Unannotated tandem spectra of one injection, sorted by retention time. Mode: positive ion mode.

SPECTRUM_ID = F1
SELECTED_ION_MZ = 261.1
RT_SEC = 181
#m/z  I
135.0  11
171.5  6
173.5  6
174.1  8
175.0  6
180.9  6
181.0  6
181.0  7
184.1  6
184.5  6
259.1  6
259.2  6
261.1  100
261.3  8

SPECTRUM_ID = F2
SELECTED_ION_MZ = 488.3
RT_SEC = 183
#m/z  I
98.0  5
108.0  7
213.0  7
279.1  5
285.1  5
349.7  5
374.9  5
403.1  6
413.3  11
414.3  10
432.3  6
470.3  5
472.2  6
488.3  100

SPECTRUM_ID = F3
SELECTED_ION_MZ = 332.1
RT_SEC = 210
#m/z  I
132.1  10
135.0  7
176.0  5
177.0  5
178.9  5
232.0  100
233.0  9
234.0  8
276.0  44
277.0  6
280.0  5
325.0  5
326.0  7
332.1  10

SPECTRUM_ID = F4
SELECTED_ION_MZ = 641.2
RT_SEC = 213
#m/z  I
136.0  4
154.1  8
232.0  50
233.0  9
234.0  6
276.0  38
277.0  8
296.1  5
332.1  100
333.1  18
334.1  9
365.1  7
399.5  4
399.9  4

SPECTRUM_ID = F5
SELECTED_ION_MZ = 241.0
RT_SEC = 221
#m/z  I
93.9  7
105.0  8
141.9  7
142.3  6
148.0  10
157.1  9
163.0  100
164.0  11
165.0  7
175.0  8
177.0  6
181.0  11
199.0  7
210.0  10

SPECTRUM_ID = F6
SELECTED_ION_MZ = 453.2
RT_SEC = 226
#m/z  I
214.9  2
236.2  2
299.2  2
337.7  3
369.2  2
373.0  2
373.2  2
387.4  2
391.2  3
413.3  2
425.7  2
447.1  2
453.2  100
453.4  2

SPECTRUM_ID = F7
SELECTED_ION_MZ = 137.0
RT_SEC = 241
#m/z  I
89.0  10
90.5  30
98.0  39
99.5  22
101.5  12
106.1  9
107.0  100
108.5  29
116.0  34
117.5  9
131.0  9
134.9  11
135.0  10
137.1  10

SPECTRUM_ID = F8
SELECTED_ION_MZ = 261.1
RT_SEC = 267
#m/z  I
116.1  6
126.9  6
163.0  7
181.0  6
183.0  7
184.0  7
219.1  11
221.0  6
245.0  6
258.1  6
258.3  7
259.1  6
259.3  9
261.1  100

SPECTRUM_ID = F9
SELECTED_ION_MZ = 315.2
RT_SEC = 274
#m/z  I
60.8  10
73.1  11
159.0  9
192.3  9
237.0  10
237.1  10
241.0  14
266.1  11
271.9  9
294.9  10
313.2  33
315.1  9
315.1  12
315.2  100

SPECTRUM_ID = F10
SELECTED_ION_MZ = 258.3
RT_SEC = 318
#m/z  I
65.7  9
134.1  7
161.0  7
171.7  8
190.2  8
197.0  7
197.1  8
200.1  7
210.0  8
220.0  8
233.3  7
237.9  9
256.3  11
258.3  100

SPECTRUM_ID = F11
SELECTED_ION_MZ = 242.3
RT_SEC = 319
#m/z  I
54.0  5
82.6  4
106.1  4
141.2  5
147.1  4
163.0  17
181.0  9
185.0  4
201.0  4
201.6  5
213.9  4
240.1  4
242.3  100
242.7  4

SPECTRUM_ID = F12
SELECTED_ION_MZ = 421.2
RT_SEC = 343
#m/z  I
130.2  8
133.1  8
196.0  9
221.0  8
223.5  10
288.4  11
300.0  7
310.8  7
342.9  13
345.2  7
355.1  7
373.1  9
419.0  7
421.2  100

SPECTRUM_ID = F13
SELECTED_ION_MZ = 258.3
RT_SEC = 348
#m/z  I
99.1  5
127.0  6
131.1  5
159.1  6
164.0  6
170.4  6
175.9  6
180.0  7
217.6  6
230.5  6
239.7  5
256.3  7
258.1  5
258.3  100

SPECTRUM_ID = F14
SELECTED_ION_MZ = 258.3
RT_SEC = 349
#m/z  I
48.4  6
77.8  5
97.1  5
100.9  5
119.3  5
130.1  6
151.1  5
161.5  6
180.0  8
182.0  7
206.4  6
220.1  5
256.3  18
258.3  100

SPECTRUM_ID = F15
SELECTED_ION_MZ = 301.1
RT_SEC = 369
#m/z  I
163.0  10
175.0  10
180.0  10
182.4  10
183.1  10
217.1  11
220.9  9
234.1  11
241.0  10
258.3  9
262.0  9
282.3  10
300.8  10
301.1  100

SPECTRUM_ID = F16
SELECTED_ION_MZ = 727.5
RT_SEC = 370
#m/z  I
50.1  5
227.0  6
233.2  6
243.9  6
387.0  6
434.9  6
571.7  6
593.7  6
602.7  5
663.2  5
727.1  5
727.5  100
727.7  6
727.8  5

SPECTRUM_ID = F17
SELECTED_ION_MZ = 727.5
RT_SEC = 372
#m/z  I
194.9  5
216.9  4
333.0  4
338.3  4
394.8  4
538.8  4
630.1  4
646.0  4
655.8  4
680.9  5
683.1  4
695.2  5
724.5  4
727.5  100

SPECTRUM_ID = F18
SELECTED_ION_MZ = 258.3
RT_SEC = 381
#m/z  I
84.4  5
102.0  6
145.1  6
162.1  6
169.0  5
176.9  5
178.9  6
180.0  10
180.9  5
219.1  6
223.4  5
243.0  6
256.3  7
258.3  100

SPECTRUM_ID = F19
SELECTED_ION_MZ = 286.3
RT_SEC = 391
#m/z  I
48.0  4
106.1  4
111.1  4
195.2  4
218.9  3
220.9  9
229.1  4
248.2  3
284.2  4
284.3  8
284.3  6
286.1  3
286.3  100
286.6  4

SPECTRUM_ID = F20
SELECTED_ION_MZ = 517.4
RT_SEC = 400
#m/z  I
146.1  10
237.1  9
288.9  8
293.9  8
311.9  7
357.0  7
436.9  7
443.3  8
453.8  8
457.9  7
466.0  7
515.3  9
517.2  8
517.4  100

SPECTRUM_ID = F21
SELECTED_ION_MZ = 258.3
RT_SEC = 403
#m/z  I
46.9  6
123.1  5
135.1  8
138.6  6
140.9  5
143.0  5
158.9  5
163.0  5
166.9  5
189.2  6
194.2  5
197.4  5
258.1  7
258.3  100

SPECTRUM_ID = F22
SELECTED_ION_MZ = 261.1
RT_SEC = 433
#m/z  I
76.0  5
113.0  6
113.0  7
163.0  6
176.0  6
182.0  8
194.1  7
204.2  6
222.0  7
251.5  7
259.1  6
259.3  16
261.1  100
261.2  7

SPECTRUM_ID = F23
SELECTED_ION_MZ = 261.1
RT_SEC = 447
#m/z  I
97.3  7
111.9  9
113.1  8
123.1  8
172.2  8
188.0  8
189.0  8
193.5  9
219.1  9
225.2  8
233.6  8
259.1  8
259.3  12
261.1  100

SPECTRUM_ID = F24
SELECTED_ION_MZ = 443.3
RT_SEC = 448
#m/z  I
159.0  6
227.0  7
265.2  6
286.1  8
299.6  6
305.9  7
356.2  7
367.9  5
435.2  7
441.2  6
441.3  13
441.3  9
441.8  6
443.3  100

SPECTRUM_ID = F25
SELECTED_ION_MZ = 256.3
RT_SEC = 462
#m/z  I
97.4  3
111.8  3
122.0  4
124.5  3
133.1  3
135.1  4
177.9  3
189.0  3
196.5  5
239.0  3
241.2  3
254.5  3
256.2  4
256.3  100

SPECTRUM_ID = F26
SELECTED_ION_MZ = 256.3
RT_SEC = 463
#m/z  I
71.8  4
103.0  4
111.1  4
126.2  4
145.1  4
151.1  4
177.2  4
179.1  5
192.1  4
214.9  4
219.2  4
225.2  5
232.9  4
256.3  100

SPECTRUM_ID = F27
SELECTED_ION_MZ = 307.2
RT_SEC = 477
#m/z  I
108.0  4
155.0  4
163.0  5
196.0  5
197.0  4
214.1  6
214.9  6
259.6  4
289.2  4
296.8  5
305.2  30
305.3  4
307.2  5
307.2  100

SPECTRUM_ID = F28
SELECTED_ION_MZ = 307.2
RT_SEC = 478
#m/z  I
117.1  2
139.1  2
192.7  2
230.9  3
247.1  3
247.4  2
252.1  3
279.8  2
305.2  10
305.2  2
305.3  3
307.1  2
307.2  3
307.2  100

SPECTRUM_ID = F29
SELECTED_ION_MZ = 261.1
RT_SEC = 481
#m/z  I
73.8  5
105.1  5
117.6  8
149.0  6
163.0  5
180.0  6
195.8  7
200.5  6
201.1  5
205.6  7
258.3  9
259.3  25
260.9  7
261.1  100

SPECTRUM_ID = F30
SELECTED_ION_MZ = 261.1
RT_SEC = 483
#m/z  I
108.0  5
130.1  6
158.1  6
180.9  5
189.0  5
241.2  5
247.0  6
259.1  5
259.2  6
259.3  10
261.1  5
261.1  100
261.2  6
261.3  5

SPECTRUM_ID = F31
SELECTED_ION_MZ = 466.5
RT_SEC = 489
#m/z  I
174.5  8
180.0  7
214.9  7
286.9  7
350.2  8
356.8  7
396.9  8
416.2  9
425.7  8
454.8  8
460.8  8
463.3  12
466.5  100
466.6  7

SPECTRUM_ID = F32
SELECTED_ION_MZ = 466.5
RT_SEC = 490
#m/z  I
137.1  6
163.2  7
194.9  7
199.2  8
259.9  7
333.0  7
333.1  7
463.3  17
463.8  21
464.2  7
466.3  7
466.5  8
466.5  100
466.6  7

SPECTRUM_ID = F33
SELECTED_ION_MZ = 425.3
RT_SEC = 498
#m/z  I
224.9  7
243.9  6
288.9  26
290.9  7
307.9  7
338.2  6
385.2  7
387.3  8
402.7  8
403.3  7
419.8  8
423.3  18
423.8  8
425.3  100

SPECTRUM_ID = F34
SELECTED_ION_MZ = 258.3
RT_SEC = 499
#m/z  I
101.1  7
111.1  7
172.2  8
173.0  8
185.0  7
192.9  7
223.6  8
235.6  8
237.6  8
250.0  9
256.3  16
256.3  15
258.1  7
258.3  100

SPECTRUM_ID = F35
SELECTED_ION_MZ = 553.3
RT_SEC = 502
#m/z  I
227.0  6
237.0  5
263.2  5
283.1  5
298.2  6
375.0  6
376.0  6
419.2  7
475.5  6
483.4  6
508.1  5
551.3  22
553.3  100
553.4  6

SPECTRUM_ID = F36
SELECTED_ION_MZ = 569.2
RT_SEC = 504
#m/z  I
327.3  5
350.9  5
362.9  8
371.7  5
406.7  5
430.9  5
433.9  5
489.9  5
511.3  5
520.8  5
560.8  5
566.3  5
569.2  100
569.3  19

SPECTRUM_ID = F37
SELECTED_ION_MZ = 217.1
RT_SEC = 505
#m/z  I
52.5  10
98.1  10
101.1  8
104.0  9
136.5  9
141.0  11
179.5  10
183.1  10
188.0  10
201.0  10
215.0  9
215.1  15
217.1  100
217.1  8

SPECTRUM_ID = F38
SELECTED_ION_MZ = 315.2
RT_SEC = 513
#m/z  I
45.7  8
109.1  9
203.0  9
210.0  11
248.9  8
257.1  9
267.7  8
272.3  11
313.2  14
313.3  8
315.1  18
315.2  12
315.2  100
315.3  9

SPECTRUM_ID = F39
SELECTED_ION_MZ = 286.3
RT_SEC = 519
#m/z  I
81.4  3
89.1  3
93.9  4
106.1  3
146.1  3
149.1  4
178.2  4
220.9  11
244.1  3
244.2  3
258.1  5
284.3  8
284.3  5
286.3  100

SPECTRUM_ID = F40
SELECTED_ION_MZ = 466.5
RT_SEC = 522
#m/z  I
181.1  4
332.9  4
423.1  4
423.8  4
445.8  4
460.9  4
463.3  4
463.3  5
463.8  8
464.3  8
466.3  6
466.3  18
466.5  100
466.8  6

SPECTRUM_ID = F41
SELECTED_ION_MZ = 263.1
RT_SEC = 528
#m/z  I
69.9  7
139.1  7
153.0  6
184.0  8
245.2  7
257.5  6
261.1  100
263.1  17
263.2  5

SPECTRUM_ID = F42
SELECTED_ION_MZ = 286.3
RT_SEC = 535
#m/z  I
128.4  3
146.2  4
151.0  4
164.8  4
217.1  4
220.9  3
226.5  4
229.7  4
243.2  5
245.9  4
268.3  8
284.3  83
286.2  5
286.3  100

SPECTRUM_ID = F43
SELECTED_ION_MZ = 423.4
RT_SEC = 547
#m/z  I
159.0  8
216.9  13
220.9  8
288.9  19
289.0  10
292.9  8
357.2  10
360.4  10
385.2  8
408.4  11
420.7  8
423.2  9
423.3  100
423.5  9

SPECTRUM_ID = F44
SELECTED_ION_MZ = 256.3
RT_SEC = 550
#m/z  I
59.6  2
74.0  2
77.5  2
79.5  2
97.1  2
130.1  2
151.1  2
173.4  2
210.6  2
224.3  2
238.3  2
239.3  2
256.1  2
256.3  100

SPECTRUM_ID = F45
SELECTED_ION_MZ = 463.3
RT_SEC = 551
#m/z  I
148.8  37
159.0  35
168.1  31
171.1  26
324.9  35
385.2  54
396.0  30
418.3  27
438.8  30
461.2  37
461.4  33
463.2  32
463.3  100
463.3  47

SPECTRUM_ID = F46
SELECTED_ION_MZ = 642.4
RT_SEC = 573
#m/z  I
181.8  10
226.9  16
283.3  9
362.9  10
415.3  9
438.9  11
442.9  15
609.4  9
631.4  10
639.4  41
639.9  18
640.4  13
640.9  9
642.4  100

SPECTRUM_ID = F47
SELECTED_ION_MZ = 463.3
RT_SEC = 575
#m/z  I
237.0  45
242.3  33
257.1  29
329.2  45
385.2  29
442.4  33
461.2  37
461.2  39
461.4  31
463.3  100

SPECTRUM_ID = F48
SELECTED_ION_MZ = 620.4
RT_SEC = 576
#m/z  I
210.1  6
311.9  6
313.0  7
327.0  7
348.9  7
362.9  9
405.7  6
522.2  6
554.9  8
584.4  7
610.4  9
617.9  7
618.4  16
620.4  100

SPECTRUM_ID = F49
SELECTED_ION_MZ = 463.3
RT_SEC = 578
#m/z  I
136.1  54
168.6  50
184.9  45
242.3  49
324.9  60
337.2  64
393.2  50
460.3  51
461.1  45
461.2  48
463.2  41
463.2  54
463.3  100

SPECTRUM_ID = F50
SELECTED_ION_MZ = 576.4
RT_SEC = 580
#m/z  I
221.1  6
243.7  6
256.9  6
282.3  6
442.3  7
442.9  7
507.8  6
529.3  5
562.3  7
565.4  5
574.4  9
574.5  8
576.3  9
576.4  100

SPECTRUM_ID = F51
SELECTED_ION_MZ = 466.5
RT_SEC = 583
#m/z  I
129.1  2
234.8  3
235.1  2
236.1  2
242.3  3
266.0  3
332.8  2
404.3  2
449.1  2
463.3  3
463.8  2
464.3  4
466.5  100
466.8  2

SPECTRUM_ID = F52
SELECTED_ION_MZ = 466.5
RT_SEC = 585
#m/z  I
101.1  2
214.3  3
215.3  2
242.3  3
263.1  2
266.0  4
402.2  2
426.1  3
463.3  4
463.8  5
464.3  5
466.3  3
466.5  100
466.6  7

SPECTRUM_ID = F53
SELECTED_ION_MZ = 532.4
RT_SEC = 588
#m/z  I
159.0  5
226.9  8
236.0  5
254.1  5
320.2  4
419.3  4
465.2  10
521.4  5
521.9  9
529.3  7
529.9  7
530.4  8
530.5  18
532.4  100

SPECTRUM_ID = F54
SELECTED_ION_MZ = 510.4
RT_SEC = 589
#m/z  I
144.1  4
233.1  5
306.9  5
441.2  4
454.8  4
458.8  5
499.4  8
500.3  6
507.0  5
507.3  12
508.3  17
508.5  45
510.3  100
510.6  13

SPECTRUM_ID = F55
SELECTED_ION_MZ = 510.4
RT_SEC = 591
#m/z  I
185.1  4
201.1  4
227.0  6
232.1  6
265.7  4
306.9  5
371.2  6
464.8  5
507.3  10
507.8  7
508.3  6
508.5  64
510.3  100
510.6  7

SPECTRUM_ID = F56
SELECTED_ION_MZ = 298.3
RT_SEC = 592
#m/z  I
130.0  3
138.5  3
184.9  7
200.2  3
216.9  4
219.1  3
221.1  3
232.6  3
252.9  3
257.1  3
282.3  3
296.2  3
298.2  3
298.3  100

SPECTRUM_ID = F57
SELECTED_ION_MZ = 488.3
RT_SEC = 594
#m/z  I
113.1  4
159.0  5
216.9  7
276.7  4
337.2  5
353.1  4
433.8  4
453.3  4
465.3  5
477.3  4
485.9  5
486.3  7
488.3  100
488.7  4

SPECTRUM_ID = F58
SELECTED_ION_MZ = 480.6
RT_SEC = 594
#m/z  I
159.0  11
228.3  8
284.3  11
297.2  13
301.1  10
330.2  9
337.3  8
348.8  8
371.9  8
437.0  8
441.1  8
441.4  11
478.3  11
480.5  100

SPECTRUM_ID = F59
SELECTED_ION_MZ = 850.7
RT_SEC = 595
#m/z  I
159.0  12
217.2  7
227.0  23
306.2  9
308.1  7
512.9  7
514.8  8
583.9  7
592.8  7
654.4  8
815.6  7
847.5  8
850.6  100
850.7  10

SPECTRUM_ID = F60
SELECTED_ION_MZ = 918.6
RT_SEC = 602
#m/z  I
159.0  29
362.9  49
430.9  50
440.8  28
566.9  32
609.6  29
650.9  32
651.9  28
734.8  27
850.6  29
850.6  100
851.6  40
852.7  49
918.7  51

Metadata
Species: Cyanobacteria
MS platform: maXis
Preparation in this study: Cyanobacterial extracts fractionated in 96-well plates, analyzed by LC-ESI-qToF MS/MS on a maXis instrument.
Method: LC-ESI-qToF MS/MS, maXis
Study: Cyanobacteria
